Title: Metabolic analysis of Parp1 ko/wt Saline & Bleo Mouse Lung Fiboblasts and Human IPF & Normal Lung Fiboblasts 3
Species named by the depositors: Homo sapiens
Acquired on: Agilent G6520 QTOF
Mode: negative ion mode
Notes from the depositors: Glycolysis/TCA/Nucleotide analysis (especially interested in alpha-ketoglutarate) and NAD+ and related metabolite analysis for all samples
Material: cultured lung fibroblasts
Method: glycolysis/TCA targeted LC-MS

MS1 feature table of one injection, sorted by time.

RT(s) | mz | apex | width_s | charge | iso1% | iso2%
1067 | 330.823 | 7.3e2 | 9 | - | - | -
1068 | 196.931 | 9.6e2 | 8 | - | - | -
1068 | 285.101 | 9.3e2 | 20 | - | - | -
1068 | 112.936 | 8.8e2 | 14 | - | - | -
1068 | 378.977 | 7.3e2 | 13 | - | - | -
1069 | 214.933 | 1.2e3 | 9 | - | - | -
1069 | 472.818 | 9.4e2 | 7 | - | - | -
1070 | 455.083 | 1.6e3 | 21 | 1 | 21 | -
1070 | 581.959 | 7.6e2 | 28 | - | - | -
1071 | 959.987 | 2.3e3 | 15 | - | - | -
1071 | 1042.038 | 1.7e3 | 21 | - | - | -
1072 | 156.930 | 1.8e3 | 39 | - | - | -
1073 | 356.996 | 1.6e3 | 24 | - | - | -
1073 | 412.816 | 7.5e2 | 21 | - | - | -
1075 | 135.029 | 2.9e3 | 29 | - | - | -
1075 | 334.859 | 1.1e3 | 7 | - | - | -
1075 | 372.835 | 1.0e3 | 14 | - | - | -
1075 | 441.069 | 8.3e2 | 15 | - | - | -
1076 | 266.966 | 8.7e2 | 23 | - | - | -
1077 | 350.824 | 1.3e3 | 14 | - | - | -
1077 | 570.793 | 8.8e2 | 26 | - | - | -
1077 | 116.970 | 8.5e2 | 14 | - | - | -
1077 | 390.809 | 7.8e2 | 16 | - | - | -
1078 | 608.749 | 1.2e3 | 22 | - | - | -
1078 | 354.854 | 9.1e2 | 12 | - | - | -
1078 | 434.862 | 7.8e2 | 21 | - | - | -
1078 | 256.890 | 7.4e2 | 7 | - | - | -
1079 | 154.933 | 3.3e3 | 30 | - | - | -
1079 | 281.247 | 1.3e3 | 75 | - | - | -
1079 | 706.717 | 9.5e2 | 20 | - | - | -
1079 | 476.071 | 8.6e2 | 24 | - | - | -
1079 | 118.954 | 8.3e2 | 10 | - | - | -
1080 | 310.879 | 8.4e2 | 12 | - | - | -
1080 | 299.003 | 7.3e2 | 20 | - | - | -
1081 | 178.972 | 2.4e3 | 33 | - | - | -
1081 | 338.987 | 1.1e3 | 23 | - | - | -
1081 | 526.745 | 8.4e2 | 24 | - | - | -
1081 | 562.722 | 7.6e2 | 30 | - | - | -
1081 | 246.988 | 7.5e2 | 17 | - | - | -
1082 | 336.885 | 1.2e3 | 31 | - | - | -
1083 | 236.900 | 2.4e3 | 21 | - | - | -
1083 | 452.810 | 9.7e2 | 15 | - | - | -
1083 | 626.704 | 9.0e2 | 20 | - | - | -
1083 | 158.926 | 7.3e2 | 29 | - | - | -
1084 | 444.755 | 7.8e2 | 16 | - | - | -
1085 | 428.853 | 3.3e3 | 18 | - | - | -
1085 | 488.791 | 2.7e3 | 28 | - | - | -
1085 | 548.810 | 1.6e3 | 22 | - | - | -
1085 | 722.699 | 1.5e3 | 23 | - | - | -
1085 | 175.946 | 1.5e3 | 29 | - | - | -
1085 | 334.862 | 1.4e3 | 24 | - | - | -
1085 | 421.003 | 9.8e2 | 16 | - | - | -
1085 | 983.986 | 9.7e2 | 10 | - | - | -
1085 | 252.921 | 9.3e2 | 13 | - | - | -
1085 | 572.760 | 7.9e2 | 27 | - | - | -
1086 | 370.833 | 1.5e3 | 33 | - | - | -
1086 | 332.874 | 1.4e3 | 29 | - | - | -
1086 | 604.736 | 1.0e3 | 8 | - | - | -
1087 | 450.834 | 3.2e3 | 28 | - | - | -
1087 | 234.905 | 3.1e3 | 30 | - | - | -
1087 | 428.848 | 3.0e3 | 25 | - | - | -
1087 | 350.826 | 1.9e3 | 22 | - | - | -
1087 | 624.723 | 1.8e3 | 27 | - | - | -
1087 | 172.898 | 1.6e3 | 42 | - | - | -
1087 | 426.791 | 1.5e3 | 32 | - | - | -
1087 | 472.816 | 1.3e3 | 18 | - | - | -
1087 | 738.672 | 1.1e3 | 20 | - | - | -
1087 | 744.682 | 8.1e2 | 26 | - | - | -
1087 | 274.871 | 7.6e2 | 11 | - | - | -
1087 | 326.986 | 7.3e2 | 30 | - | - | -
1088 | 78.959 | 3.1e3 | 40 | - | - | -
1088 | 564.784 | 2.8e3 | 23 | - | - | -
1088 | 586.766 | 2.4e3 | 26 | - | - | -
1088 | 254.911 | 2.0e3 | 27 | - | - | -
1088 | 372.828 | 1.3e3 | 14 | - | - | -
1088 | 508.763 | 1.0e3 | 26 | - | - | -
1089 | 390.810 | 7.4e2 | 10 | - | - | -
1090 | 602.740 | 2.5e3 | 23 | - | - | -
1090 | 134.925 | 1.8e3 | 35 | - | - | -
1090 | 684.739 | 1.5e3 | 18 | - | - | -
1090 | 640.698 | 1.2e3 | 24 | - | - | -
1090 | 588.741 | 1.2e3 | 22 | - | - | -
1090 | 820.669 | 7.9e2 | 12 | - | - | -
1090 | 310.818 | 7.8e2 | 15 | - | - | -
1091 | 115.001 | 1.0e3 | 15 | - | - | -
1091 | 468.801 | 9.7e2 | 11 | - | - | -
1091 | 308.830 | 9.7e2 | 9 | - | - | -
1091 | 626.695 | 8.5e2 | 8 | - | - | -
1091 | 530.748 | 7.5e2 | 23 | - | - | -
1092 | 272.867 | 1.7e3 | 42 | - | - | -
1092 | 700.714 | 1.6e3 | 23 | - | - | -
1092 | 212.901 | 1.1e3 | 35 | - | - | -
1092 | 196.932 | 1.0e3 | 16 | - | - | -
1092 | 760.653 | 9.4e2 | 17 | - | - | -
1092 | 608.741 | 8.6e2 | 8 | - | - | -
1093 | 504.764 | 3.1e3 | 26 | - | - | -
1093 | 558.063 | 2.1e3 | 69 | 1 | 29 | -
1093 | 291.031 | 9.1e2 | 39 | - | - | -
1093 | 546.729 | 8.8e2 | 23 | - | - | -
1093 | 348.828 | 7.9e2 | 6 | - | - | -
1093 | 604.741 | 7.5e2 | 14 | - | - | -
1094 | 506.762 | 8.6e2 | 26 | - | - | -
1095 | 310.875 | 1.1e3 | 14 | - | - | -
1095 | 470.800 | 7.7e2 | 22 | - | - | -
1096 | 350.828 | 1.8e3 | 10 | - | - | -
1096 | 999.668 | 8.4e2 | 14 | - | - | -
1096 | 252.849 | 8.2e2 | 24 | - | - | -
1096 | 261.060 | 8.0e2 | 30 | - | - | -
1096 | 490.780 | 7.7e2 | 31 | - | - | -
1096 | 236.020 | 7.7e2 | 13 | - | - | -
1097 | 657.301 | 1.2e3 | 9 | - | - | -
1097 | 832.399 | 1.0e3 | 16 | - | - | -
1097 | 288.827 | 7.9e2 | 40 | - | - | -
1098 | 306.833 | 1.3e3 | 27 | - | - | -
1098 | 236.024 | 1.1e3 | 10 | - | - | -
1098 | 708.203 | 9.9e2 | 13 | - | - | -
1098 | 444.759 | 9.3e2 | 18 | - | - | -
1098 | 707.776 | 8.7e2 | 13 | - | - | -
1099 | 826.403 | 3.1e3 | 13 | - | - | -
1099 | 999.277 | 1.5e3 | 17 | - | - | -
1099 | 842.414 | 1.1e3 | 13 | 1 | 65 | -
1099 | 942.956 | 8.7e2 | 6 | - | - | -
1099 | 856.980 | 7.3e2 | 46 | - | - | -
1100 | 435.118 | 1.7e3 | 16 | - | - | -
1100 | 998.873 | 1.4e3 | 7 | - | - | -
1101 | 883.004 | 2.4e3 | 12 | 1 | 48 | 51
1101 | 604.067 | 2.2e3 | 13 | 1 | 29 | -
1101 | 991.083 | 1.7e3 | 17 | - | - | -
1101 | 920.959 | 1.6e3 | 12 | 1 | 40 | -
1101 | 904.986 | 1.4e3 | 13 | - | - | -
1101 | 867.030 | 1.3e3 | 10 | - | - | -
1101 | 983.992 | 1.2e3 | 12 | - | - | -
1101 | 827.984 | 1.1e3 | 9 | - | - | -
1101 | 359.120 | 7.7e2 | 10 | - | - | -
1101 | 731.098 | 7.5e2 | 16 | - | - | -
1102 | 992.085 | 2.8e3 | 17 | - | - | -
1102 | 588.073 | 2.5e3 | 12 | 1 | 18 | -
1102 | 824.985 | 1.4e3 | 15 | - | - | -
1102 | 749.068 | 1.3e3 | 12 | - | - | -
1102 | 708.339 | 1.2e3 | 5 | - | - | -
1102 | 832.227 | 1.0e3 | 15 | 3 | 104 | -
1102 | 789.030 | 7.3e2 | 13 | - | - | -
1103 | 826.067 | 3.6e3 | 16 | 2 | 55 | -
1103 | 769.055 | 3.2e3 | 14 | 1 | 29 | 28
1103 | 284.266 | 9.5e2 | 194 | - | - | -
1103 | 308.073 | 9.2e2 | 17 | - | - | -
1103 | 554.120 | 9.1e2 | 12 | - | - | -
1104 | 825.901 | 2.8e3 | 16 | - | - | -
1104 | 860.940 | 2.0e3 | 17 | 1 | 30 | 43
1104 | 844.970 | 1.5e3 | 16 | 1 | 47 | 55
1104 | 999.073 | 1.5e3 | 17 | - | - | -
1104 | 135.893 | 1.4e3 | 14 | - | - | -
1104 | 116.928 | 1.2e3 | 16 | - | - | -
1104 | 194.903 | 1.2e3 | 18 | - | - | -
1104 | 826.738 | 1.1e3 | 17 | - | - | -
1105 | 822.985 | 3.2e3 | 15 | 1 | 27 | -
1105 | 304.062 | 2.3e3 | 21 | - | - | -
1105 | 344.031 | 1.5e3 | 20 | - | - | -
1105 | 615.142 | 1.3e3 | 10 | - | - | -
1105 | 823.984 | 9.8e2 | 14 | - | - | -
1105 | 828.992 | 9.8e2 | 18 | - | - | -
1106 | 634.127 | 2.9e3 | 16 | 1 | 59 | 17
1106 | 748.071 | 1.7e3 | 13 | - | - | -
1106 | 1176.233 | 1.3e3 | 100 | 1 | 48 | -
1106 | 825.738 | 1.2e3 | 16 | - | - | -
1106 | 999.473 | 1.1e3 | 22 | - | - | -
1107 | 807.991 | 1.8e3 | 71 | - | - | -
1107 | 306.568 | 1.7e3 | 15 | - | - | -
1107 | 690.054 | 1.4e3 | 15 | 1 | 62 | -
1107 | 1042.039 | 1.2e3 | 35 | - | - | -
1107 | 121.029 | 9.4e2 | 31 | - | - | -
1107 | 999.884 | 7.8e2 | 15 | - | - | -
1108 | 338.048 | 1.2e3 | 17 | - | - | -
1108 | 862.937 | 9.5e2 | 7 | - | - | -
1108 | 143.045 | 9.0e2 | 20 | - | - | -
1108 | 227.202 | 7.8e2 | 49 | - | - | -
1109 | 693.060 | 1.3e3 | 14 | 1 | 41 | -
1109 | 114.999 | 8.1e2 | 23 | - | - | -
1109 | 612.369 | 7.7e2 | 7 | - | - | -
1110 | 959.979 | 1.3e3 | 91 | - | - | -
1110 | 208.934 | 7.5e2 | 50 | - | - | -
1111 | 324.045 | 1.9e3 | 17 | - | - | -
1111 | 729.002 | 8.5e2 | 23 | - | - | -
1112 | 755.992 | 1.1e3 | 24 | - | - | -
1112 | 982.396 | 7.7e2 | 7 | - | - | -
1113 | 798.943 | 1.3e3 | 18 | - | - | -
1113 | 655.107 | 9.5e2 | 16 | - | - | -
1114 | 800.941 | 1.3e3 | 18 | 1 | 31 | 35
1114 | 1012.153 | 1.3e3 | 13 | 1 | 50 | 31
1114 | 782.968 | 1.3e3 | 17 | 1 | 48 | -
1114 | 1050.109 | 1.2e3 | 11 | - | - | -
1114 | 136.933 | 1.2e3 | 13 | - | - | -
1114 | 974.199 | 9.2e2 | 10 | 1 | 41 | -
1114 | 1034.134 | 8.3e2 | 9 | - | - | -
1116 | 176.985 | 1.2e3 | 6 | - | - | -
1116 | 307.078 | 7.9e2 | 6 | - | - | -
1116 | 246.889 | 7.6e2 | 11 | - | - | -
1117 | 435.981 | 3.6e3 | 14 | - | - | -
1117 | 384.030 | 2.3e3 | 13 | - | - | -
1117 | 763.059 | 1.3e3 | 11 | 1 | 28 | -
